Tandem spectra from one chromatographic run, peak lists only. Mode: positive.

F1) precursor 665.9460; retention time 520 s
strong (>30%): 309.2896
medium (5-30%): 622.0465 310.2920 133.0897 89.0645
weak (<5%): 99.0466 265.2605 393.2197

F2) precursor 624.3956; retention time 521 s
strong (>30%): 622.0480
medium (5-30%): 624.3962 540.0229 309.2887
weak (<5%): 558.0341 478.0031 476.0081 456.0021

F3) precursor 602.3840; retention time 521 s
strong (>30%): 602.3824 309.2886
medium (5-30%): 310.2918
weak (<5%): 133.0897 599.3754 95.0891 479.2580 311.2931 391.2051 135.1222 89.0626 435.2372 393.2198 177.1176 599.8768

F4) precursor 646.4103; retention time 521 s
strong (>30%): 309.2890 646.4103
medium (5-30%): 310.2907 133.0863 177.1165 337.1125
weak (<5%): 144.0815 265.2640 95.0876 264.2821 393.2246 602.3802 437.2477 89.0629 365.1521

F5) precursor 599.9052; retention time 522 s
strong (>30%): 309.2890
medium (5-30%): 310.2927 133.0911
weak (<5%): 311.2956 89.0642 99.0488 435.2350 479.2572 265.2558 523.2838 109.1046

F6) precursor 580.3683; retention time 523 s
strong (>30%): 580.3678
medium (5-30%): 309.2885 310.2917
weak (<5%): 577.3573 133.0912 89.0632 99.0469 265.2589 311.2936 479.2590 435.2333 577.8561 391.2044

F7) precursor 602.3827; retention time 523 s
strong (>30%): 602.3828 309.2885
medium (5-30%): 310.2924
weak (<5%): 133.0910 599.3747 311.2939 89.0624 365.1176 599.8741 109.1052 149.1369 479.2700 435.2276 481.2749 393.2220

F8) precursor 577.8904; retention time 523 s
strong (>30%): 309.2883
medium (5-30%): 310.2915 133.0914
weak (<5%): 89.0633 265.2622 435.2294 349.1968 99.0487 247.2498 311.2961 95.0901 121.1061 135.1218

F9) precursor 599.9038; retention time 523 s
strong (>30%): 309.2881
medium (5-30%): 310.2929 133.0901
weak (<5%): 144.0835 135.1190 393.2289 437.2541 265.2640 89.0621 221.1465 95.0891 391.2081 188.1045 305.1679

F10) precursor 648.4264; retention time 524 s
strong (>30%): 648.4240 309.2892 646.4102
medium (5-30%): 337.1143 646.9111 310.2925 264.2756 580.3661
weak (<5%): 558.8583

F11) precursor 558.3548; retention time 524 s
strong (>30%): 558.3546
medium (5-30%): 309.2883 310.2919
weak (<5%): 555.3452 435.2340 89.0632 265.2609 133.0907 311.2927 555.8505 121.1062 95.0897 391.2086 135.1227 347.1797 477.2451 521.2722 99.0473

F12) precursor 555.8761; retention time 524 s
strong (>30%): 309.2886
medium (5-30%): 310.2917 133.0905
weak (<5%): 311.2935 135.1209 89.0631 391.2083 435.2317 177.1150 81.0736 305.1651 521.2709 99.0463 479.2654 347.1807 111.0487 265.2646 155.0713

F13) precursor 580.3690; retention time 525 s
strong (>30%): 309.2882 580.3675
medium (5-30%): 310.2905 133.0901
weak (<5%): 177.1180 89.0630 311.2917 349.1942 135.1200 144.0789 393.2226 437.2460 109.1058

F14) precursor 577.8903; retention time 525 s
strong (>30%): 309.2881
medium (5-30%): 310.2914 133.0909
weak (<5%): 89.0634 393.2177 177.1168 437.2514 121.1057 265.2583 305.1642 144.0805

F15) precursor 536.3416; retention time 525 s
strong (>30%): 536.3411
medium (5-30%): 309.2885 310.2914
weak (<5%): 533.8347 533.3340 133.0904 135.1226 265.2609 121.1044 349.1975 99.0476 83.0914 391.2065 89.0621 311.2992 305.1657 435.2343 95.0909

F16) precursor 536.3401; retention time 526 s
strong (>30%): 536.3405 309.2888
medium (5-30%): 310.2933
weak (<5%): 121.1049 99.0465 265.2638 95.0883 533.8376 133.0916 81.0724 89.0638 305.1642 311.2935 397.3720 435.2278 533.3246 135.1186 521.2696

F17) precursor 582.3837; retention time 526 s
strong (>30%): 582.3840
medium (5-30%): 309.2879 310.2913
weak (<5%): 133.0910 580.3671 393.2219 580.8684 579.3749 177.1183 349.1945 311.2937 437.2469 121.1074 135.1215 109.1071 89.0630 144.0811 569.3286

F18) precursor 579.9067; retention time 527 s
strong (>30%): 309.2887
medium (5-30%): 310.2930 144.0796
weak (<5%): 166.0964 89.0634 133.0891 177.1144 109.1053 393.2186 121.1087 188.1059 569.3258 349.1924 265.2602 147.1247

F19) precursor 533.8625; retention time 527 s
strong (>30%): 309.2887
medium (5-30%): 310.2916 133.0905
weak (<5%): 95.0886 135.1221 121.1036 265.2620 89.0630 177.1198 144.0807 311.2977 149.1379 109.1044 437.2544 393.2165 349.1969

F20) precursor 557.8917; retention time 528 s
strong (>30%): 309.2888
medium (5-30%): 310.2915 133.0901
weak (<5%): 144.0829 393.2239 177.1186 265.2622 311.2928 437.2503 166.0959 121.1041 89.0626 305.1614 349.1978 95.0900 149.1393

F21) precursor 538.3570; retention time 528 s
strong (>30%): 538.3563 309.2878
medium (5-30%): 310.2918
weak (<5%): 133.0919 89.0631 535.3440 536.3431 393.2241 535.8464 353.3158 437.2545 349.1939 265.2608 311.2975 177.1162 525.3035 95.0894 83.0887

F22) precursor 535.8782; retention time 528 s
strong (>30%): 309.2882
medium (5-30%): 310.2925 133.0899
weak (<5%): 89.0632 311.2972 135.1206 265.2618 393.2201 349.1949 177.1188 109.1049 121.1042 437.2454 95.0898 144.0826

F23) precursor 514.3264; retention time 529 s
strong (>30%): 309.2870
medium (5-30%): 310.2913 144.0838 133.0923
weak (<5%): 89.0636 514.3283 349.1940 311.2928 265.2618 109.1058 135.1219 95.0894 121.1054

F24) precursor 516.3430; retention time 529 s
strong (>30%): 516.3419 309.2878
medium (5-30%): 310.2938
weak (<5%): 144.0850 133.0908 121.1066 514.3310 513.3268 135.1210 265.2603 393.2228 311.2984 177.1173 349.1954 97.1051 95.0881 514.8266 513.8291

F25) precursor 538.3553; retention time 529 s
strong (>30%): 538.3556 309.2877
medium (5-30%): 536.3389 310.2912
weak (<5%): 536.8389 144.0829 535.3364 133.0906 525.3052 311.2969 89.0608 135.1218 83.0889 262.1429 394.2177 350.1953 97.1046 109.1046

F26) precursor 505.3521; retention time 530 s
strong (>30%): 309.2893
medium (5-30%): 310.2926 311.2964
weak (<5%): 121.1055 133.0890 149.1344 393.2152 481.2732 437.2416 97.1073

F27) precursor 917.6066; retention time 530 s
strong (>30%): 917.6065 309.2891
medium (5-30%): 310.2915 133.0883
weak (<5%): 784.5165 177.1173 473.1782 353.3141 899.6619 311.2940 365.1136 785.5173 184.0786 441.3669

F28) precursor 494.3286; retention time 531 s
strong (>30%): 494.3283 309.2883
medium (5-30%): 310.2928
weak (<5%): 491.8211 491.3261 196.0914 89.0631 135.1224 121.1052 349.1953 492.3254 265.2567 133.0885 95.0877 161.0667 393.2169 174.0762

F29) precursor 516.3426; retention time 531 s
strong (>30%): 516.3408 309.2885
medium (5-30%): 514.3247 310.2906 514.8318
weak (<5%): 95.0898

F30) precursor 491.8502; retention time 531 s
strong (>30%): 309.2871
medium (5-30%): 310.2888 89.0636 95.0871 121.1064 311.2960 133.0896 196.0935 205.1000 265.2593 305.1696 135.1222
weak (<5%): 240.1176

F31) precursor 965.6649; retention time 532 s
strong (>30%): 965.6671
medium (5-30%): 309.2893 310.2905
weak (<5%): 961.7195 961.6367 962.7165 784.5114 962.6274 133.0898 311.2937 963.6350 353.3177 177.1148 944.6945

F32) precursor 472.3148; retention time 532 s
strong (>30%): 472.3164 309.2907
medium (5-30%): 310.2937 469.3106 469.8051 470.3172 152.0655 196.0889 161.0683

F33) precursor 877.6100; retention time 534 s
strong (>30%): 877.6107
medium (5-30%): 309.2880 310.2922
weak (<5%): 133.0907 184.0757 874.5848 311.2939 577.5345 873.6526

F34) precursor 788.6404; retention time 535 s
strong (>30%): 184.0789
medium (5-30%): 788.6368 185.0806
weak (<5%): 309.2894 785.5135 310.2886

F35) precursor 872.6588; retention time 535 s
strong (>30%): 309.2879
medium (5-30%): 310.2903 872.6538 133.0910 184.0777 177.1159 353.3182
weak (<5%): 311.2917 306.2901

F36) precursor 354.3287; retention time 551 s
strong (>30%): 184.0787 264.2760
medium (5-30%): 265.2781 125.0031 117.0804 266.2805 131.0931

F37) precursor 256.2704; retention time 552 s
strong (>30%): 256.2710
medium (5-30%): 84.0836 238.2585 70.0688 97.1045
weak (<5%): 69.0754 83.0878 98.1016 224.2447 239.2583 210.2278 95.0875 182.1914 102.0972 81.0733 154.1631

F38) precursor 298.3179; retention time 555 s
strong (>30%): 298.3184
medium (5-30%): 256.2707 257.2736
weak (<5%): 116.1115 102.0935 84.0845 238.2601 296.3041 256.2195 189.0603 71.0891 280.3031 103.0975

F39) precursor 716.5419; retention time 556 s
strong (>30%): 575.5198 576.5201
medium (5-30%): 304.2706 577.5324 306.2853 599.5193 263.2441
weak (<5%): 308.3078 184.0795 313.2816 95.0899 621.5025 600.5197 109.1046 337.2778 305.2726 307.2875 578.5278

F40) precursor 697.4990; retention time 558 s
strong (>30%): 184.0781 599.5187
medium (5-30%): 600.5223 337.2789 601.5253 263.2434 306.2880 338.2801 149.1347 337.1079
weak (<5%): 95.0889 121.1066 109.1056 147.1236 155.0128 125.0019 245.2357

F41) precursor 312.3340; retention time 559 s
strong (>30%): 312.3337 256.2706
medium (5-30%): 257.2730 149.0628 131.0568

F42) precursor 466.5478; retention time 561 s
strong (>30%): 466.5457
weak (<5%): 242.2902 464.5282

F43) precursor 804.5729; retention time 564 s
strong (>30%): 804.5729 184.0786 146.9857 621.5020 745.4987 622.5067
medium (5-30%): 746.5037 599.5222 600.5185 86.0996 623.5088 465.2487 185.0814
weak (<5%): 747.4999 164.9966 802.6240 502.3415 601.5330

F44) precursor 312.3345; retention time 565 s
strong (>30%): 312.3343
medium (5-30%): 310.3183 88.0792
weak (<5%): 242.2882 189.0628 149.0620 72.0835

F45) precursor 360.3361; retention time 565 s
strong (>30%): 105.0728 360.3366
medium (5-30%): 122.0995 256.2716 106.0750
weak (<5%): 282.2849 105.0401 95.0912

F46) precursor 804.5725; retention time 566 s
strong (>30%): 804.5712 621.5029 146.9859 745.4971 184.0780 746.5013
medium (5-30%): 599.5192 622.5055 600.5234 623.5113 747.5070 86.1005
weak (<5%): 465.2414 601.5191 164.9963 263.2424 502.3390 185.0786

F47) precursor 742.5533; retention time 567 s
strong (>30%): 306.2873 601.5334 602.5359
medium (5-30%): 307.2905 599.5173 308.2989 603.5414
weak (<5%): 337.2834 263.2435 600.5225 265.2596 184.0769 311.3044 109.1046 123.1203 313.2793 95.0883 338.2870

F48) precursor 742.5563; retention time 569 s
strong (>30%): 601.5339 306.2872 602.5375
medium (5-30%): 307.2913 603.5435 599.5198 308.3008 337.2813 339.2982
weak (<5%): 265.2589 600.5250 263.2426 95.0879 313.2820 123.1206 304.2710

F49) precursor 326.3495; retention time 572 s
strong (>30%): 326.3497 256.2696
medium (5-30%): 257.2731
weak (<5%): 88.0784 158.1586 102.0947 258.2767 144.1430

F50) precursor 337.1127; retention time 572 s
strong (>30%): 98.0627 337.1133 140.1124 154.1275
medium (5-30%): 168.1453 126.0945

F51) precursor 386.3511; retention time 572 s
strong (>30%): 105.0737 386.3523
medium (5-30%): 122.0990 383.4532 106.0763 148.0801 384.4564
weak (<5%): 190.1266 105.0382 384.3442 103.0581 95.0886 135.1192

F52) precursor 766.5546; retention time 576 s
strong (>30%): 184.0780 625.5341 626.5379
medium (5-30%): 185.0807 763.6246 627.5427 623.5174 313.2804 764.5439
weak (<5%): 239.2447 457.2380 164.0096 764.6279 356.3086 458.2449 601.5363 721.4971 341.3131

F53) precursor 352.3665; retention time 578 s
strong (>30%): 352.3664
medium (5-30%): 156.1419 170.1578 184.1766 198.1912 88.1157 184.0769 282.2839 212.2088 296.3025
weak (<5%): 142.1284 114.0906 71.0886 310.3174 83.0871 135.1189 312.3303 97.1057

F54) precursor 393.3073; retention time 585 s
strong (>30%): 393.3069
medium (5-30%): 149.0268 281.1812

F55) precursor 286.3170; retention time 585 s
strong (>30%): 284.3004
medium (5-30%): 201.0591 266.2909 286.3176 135.0475 84.0819 143.0530 202.0686
weak (<5%): 98.0991

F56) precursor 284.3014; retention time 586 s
strong (>30%): 284.3010
medium (5-30%): 266.2892
weak (<5%): 84.0834 201.0576 70.0692 97.1044 98.0995 69.0729 83.0889 81.0730 267.2925 135.0473 126.1304 95.0878 115.0608 224.2477 252.2773 171.0455

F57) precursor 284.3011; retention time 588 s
strong (>30%): 284.3011
medium (5-30%): 266.2913 84.0830 70.0682 83.0884
weak (<5%): 98.0995 97.1045 69.0734 95.0886 201.0577 267.2902 112.1154 81.0722 85.1029 238.2558 140.1454 126.1325 252.2759

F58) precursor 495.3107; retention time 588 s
strong (>30%): 495.3109
weak (<5%): 362.2038 363.2086

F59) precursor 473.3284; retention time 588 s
strong (>30%): 361.2007 305.1373
medium (5-30%): 362.2035 249.0727 417.2641 306.1414 418.2675
weak (<5%): 473.3256 250.0779

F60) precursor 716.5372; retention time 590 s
strong (>30%): 306.2859 575.5165
medium (5-30%): 313.2813 307.2900 576.5207 314.2843 184.0775
weak (<5%): 282.2851 577.5236 308.2957 239.2401 263.2436 599.5161 337.2832

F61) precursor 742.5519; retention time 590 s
strong (>30%): 184.0774 601.5309 306.2857 602.5358
medium (5-30%): 308.2992 307.2897 337.2813 603.5372 339.2983 185.0809 599.5200
weak (<5%): 433.2423 434.2485 265.2582 263.2407 313.2795 575.5103 600.5173

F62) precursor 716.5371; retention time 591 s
strong (>30%): 306.2858 575.5148
medium (5-30%): 307.2895 313.2801 576.5189 282.2861
weak (<5%): 314.2827 184.0776 577.5236 308.2952

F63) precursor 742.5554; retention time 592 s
strong (>30%): 184.0775 601.5317 306.2857 602.5334
medium (5-30%): 307.2893 308.2994 337.2808 603.5398 434.2441 433.2437 339.2939 599.5161
weak (<5%): 263.2380 185.0791 575.5120 600.5251 309.3042 739.5187

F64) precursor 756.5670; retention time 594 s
strong (>30%): 184.0774
medium (5-30%): 756.5689 185.0813
weak (<5%): 575.5151 125.0031 613.5314

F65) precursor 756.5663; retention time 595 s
strong (>30%): 184.0771
medium (5-30%): 756.5598
weak (<5%): 185.0797 601.5333 613.5289 125.0020

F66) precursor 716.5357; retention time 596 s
strong (>30%): 306.2851 262.2579
medium (5-30%): 307.2878 516.4875 263.2613 534.4977 575.5143 313.2789 280.2696 250.2582 517.4928 576.5190 535.5034
weak (<5%): 696.5529 504.4883 272.2639 282.2839 518.5001

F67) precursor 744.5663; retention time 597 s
strong (>30%): 184.0773 601.5301
medium (5-30%): 602.5337 306.2868 308.2993 337.2812 744.5697 307.2869 603.5361 339.2971 575.5146
weak (<5%): 185.0805 313.2789 309.3050 576.5220 338.2795 573.5035 563.3912

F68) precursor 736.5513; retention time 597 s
strong (>30%): 736.5471 433.2413
medium (5-30%): 306.2846 313.2793 184.0783 434.2454
weak (<5%): 307.2922 426.2426 601.5267 337.2835 120.9704 599.5090 314.2804 457.2424 328.2644 339.2954 308.2952 164.0103

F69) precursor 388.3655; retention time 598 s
strong (>30%): 105.0725 388.3647
medium (5-30%): 122.0989 106.0759 284.2982
weak (<5%): 123.1040

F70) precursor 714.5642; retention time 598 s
strong (>30%): 306.2851 262.2583
medium (5-30%): 307.2886 313.2802 575.5124 516.4890 263.2615 534.4977 250.2570
weak (<5%): 280.2683 517.4905 282.2855 696.5555 576.5158 518.4974 535.5005 504.4857

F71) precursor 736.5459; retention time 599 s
strong (>30%): 433.2413 736.5464 306.2854
medium (5-30%): 434.2446 184.0757 313.2798 426.2454 601.5314 307.2874 120.9688
weak (<5%): 314.2838 195.0102 427.2488 457.2414 308.2977 304.2683 599.5171 328.2706

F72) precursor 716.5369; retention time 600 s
strong (>30%): 306.2850 262.2582
medium (5-30%): 516.4869 307.2883 263.2610 534.4975 280.2688 313.2801 250.2578 517.4907 575.5136 696.5546 535.5034 504.4877 518.5028
weak (<5%): 272.2633 245.2308 233.2309

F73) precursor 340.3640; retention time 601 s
strong (>30%): 340.3636
medium (5-30%): 88.0784
weak (<5%): 338.3496 270.3228 184.0784 89.0822

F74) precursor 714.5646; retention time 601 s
strong (>30%): 306.2850 262.2579
medium (5-30%): 307.2886 313.2792 516.4875 263.2620 534.4982 575.5140 280.2694
weak (<5%): 250.2575 517.4906 282.2847 504.4884 696.5510 535.5013 518.5013 576.5171 272.2644

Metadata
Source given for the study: food metagenome
Instrument: maXis
Preparation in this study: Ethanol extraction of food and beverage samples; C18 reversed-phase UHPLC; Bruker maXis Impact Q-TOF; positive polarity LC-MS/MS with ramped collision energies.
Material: food and beverage
Method: C18 RP-UHPLC, Bruker maXis Impact Q-TOF, positive mode LC-MS/MS
Extract: ethanol
Data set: Global Foodomics dataset 3500
MassIVE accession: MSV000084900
